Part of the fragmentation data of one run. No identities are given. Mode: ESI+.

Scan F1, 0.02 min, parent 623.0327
331.953;11.5
393.967;24.1
415.973;14.0
455.989;23.2
475.995;22.5
477.988;39.3
540.005;100.0
541.008;11.9
558.019;31.5
623.034;98.3

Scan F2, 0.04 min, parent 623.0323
331.953;13.5
393.967;22.2
413.973;13.9
415.970;13.5
455.990;21.8
475.993;21.8
477.988;35.7
540.005;100.0
558.017;33.7
623.032;92.4

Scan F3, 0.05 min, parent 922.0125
177.001;4.3
565.927;6.0
586.759;4.0
622.042;4.9
677.980;3.6
789.969;5.0
922.015;100.0

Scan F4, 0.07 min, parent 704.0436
302.978;5.4
582.038;10.2
601.990;9.9
602.026;22.0
643.902;10.6
644.019;100.0
644.954;6.2
645.001;17.6

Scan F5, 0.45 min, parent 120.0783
95.054;7.3
103.005;8.9
103.052;100.0
104.055;11.3
117.050;6.2
118.063;13.0
120.078;30.4

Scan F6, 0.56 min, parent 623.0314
331.955;13.4
393.968;18.8
413.974;14.8
415.969;14.5
455.987;22.2
475.991;20.3
477.987;40.1
540.007;100.0
558.017;35.3
623.032;97.6

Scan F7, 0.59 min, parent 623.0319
393.968;25.4
413.975;14.9
415.974;18.1
455.987;21.2
475.992;19.2
477.988;37.8
540.006;100.0
541.007;14.8
558.015;37.0
623.031;97.0

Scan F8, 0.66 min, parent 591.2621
141.060;17.1
159.076;24.2
187.071;100.0
215.099;31.0
219.124;16.0
240.135;15.8
258.110;26.5
302.095;33.2
373.129;36.6
444.206;22.2

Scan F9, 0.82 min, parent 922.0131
130.088;3.2
219.088;3.9
233.146;5.4
299.116;3.7
324.151;3.1
372.155;3.3
383.163;3.9
391.142;3.0
922.013;100.0

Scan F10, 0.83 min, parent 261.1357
102.052;100.0
127.049;27.2
129.058;33.7
132.104;66.3
143.116;48.0
152.061;29.2
158.086;29.2
197.125;50.4
198.112;27.5
243.135;33.1

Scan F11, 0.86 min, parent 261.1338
101.061;27.7
102.051;45.1
130.085;28.7
132.081;55.7
132.101;87.7
143.112;40.7
164.068;30.4
175.121;43.2
197.124;100.0
245.119;26.0

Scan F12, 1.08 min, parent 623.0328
393.972;21.5
413.979;14.3
415.972;13.3
455.988;21.2
475.995;19.2
477.991;39.6
540.008;100.0
541.011;13.3
558.018;32.1
623.033;96.9

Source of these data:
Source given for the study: animalia
Acquired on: maXis
Preparation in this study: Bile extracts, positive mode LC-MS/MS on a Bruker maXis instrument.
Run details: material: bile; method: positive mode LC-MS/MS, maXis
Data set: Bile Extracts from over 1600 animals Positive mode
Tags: Bile Acids, Animals, Bile Salts
Repository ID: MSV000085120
